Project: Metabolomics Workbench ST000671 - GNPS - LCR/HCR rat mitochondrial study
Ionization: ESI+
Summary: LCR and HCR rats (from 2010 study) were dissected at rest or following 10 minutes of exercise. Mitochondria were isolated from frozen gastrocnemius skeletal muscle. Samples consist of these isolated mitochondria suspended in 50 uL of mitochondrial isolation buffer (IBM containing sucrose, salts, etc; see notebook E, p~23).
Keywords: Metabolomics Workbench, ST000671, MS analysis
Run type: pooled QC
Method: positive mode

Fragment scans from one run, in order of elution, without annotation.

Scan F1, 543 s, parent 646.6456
LARGE, above 30% of base peak: 646.6465 369.3520
MEDIUM, 5-30%: 370.3626 264.2666 278.2864 370.3399 367.3295
SMALL, below 5%: 218.1974 368.3378 292.3057 203.1805 628.6243 123.1139

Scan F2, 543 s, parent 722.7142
LARGE, above 30% of base peak: 369.3514 722.7146 425.3659 477.3997 59.0639 607.5646
MEDIUM, 5-30%: 423.3464 437.3636 451.3775 449.3600 463.3811 671.5699 491.4233 561.4725

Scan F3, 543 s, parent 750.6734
LARGE, above 30% of base peak: 750.6677 88.1140
MEDIUM, 5-30%: 413.2837
SMALL, below 5%: 369.3638

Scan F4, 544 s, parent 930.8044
LARGE, above 30% of base peak: 577.5168 603.5393 631.4911 629.4805 913.7508 895.7351 633.5081 293.2085
MEDIUM, 5-30%: 871.6495 657.4919 799.6509 631.4425 613.4776 913.7027

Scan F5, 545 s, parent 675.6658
LARGE, above 30% of base peak: 640.6295
MEDIUM, 5-30%: 360.3503 675.6666
SMALL, below 5%: 658.6480

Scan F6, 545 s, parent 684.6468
LARGE, above 30% of base peak: 467.4089 439.3788 411.3469 495.4406
MEDIUM, 5-30%: 523.4716
SMALL, below 5%: 183.1757 383.3184

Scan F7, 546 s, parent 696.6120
LARGE, above 30% of base peak: 369.3515 581.5361 370.3650
MEDIUM, 5-30%: 311.2163 163.1513 161.1384 293.2146

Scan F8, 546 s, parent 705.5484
LARGE, above 30% of base peak: 705.5472
SMALL, below 5%: 59.0639

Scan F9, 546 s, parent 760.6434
LARGE, above 30% of base peak: 184.0736 760.6455
MEDIUM, 5-30%: 573.4901 463.3791 601.5202 461.3568 519.4304 465.3977 186.0806 543.4485
SMALL, below 5%: 185.0824 517.4266 465.3821

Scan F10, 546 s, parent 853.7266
LARGE, above 30% of base peak: 853.7213
MEDIUM, 5-30%: 597.4818 793.5602 577.5134 571.4748
SMALL, below 5%: 184.0680

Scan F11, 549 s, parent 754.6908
LARGE, above 30% of base peak: 754.6863
MEDIUM, 5-30%: 88.1128 551.5062 184.0770
SMALL, below 5%: 369.3571 89.1150 719.5963 523.4646 523.4958 681.6172 680.6005 88.1234 677.4963 74.1004

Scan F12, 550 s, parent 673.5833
LARGE, above 30% of base peak: 673.5796 370.3481
MEDIUM, 5-30%: 369.3477 640.6395 638.6348 370.3701 303.2276 371.3467 371.3679
SMALL, below 5%: 369.3742 161.1333
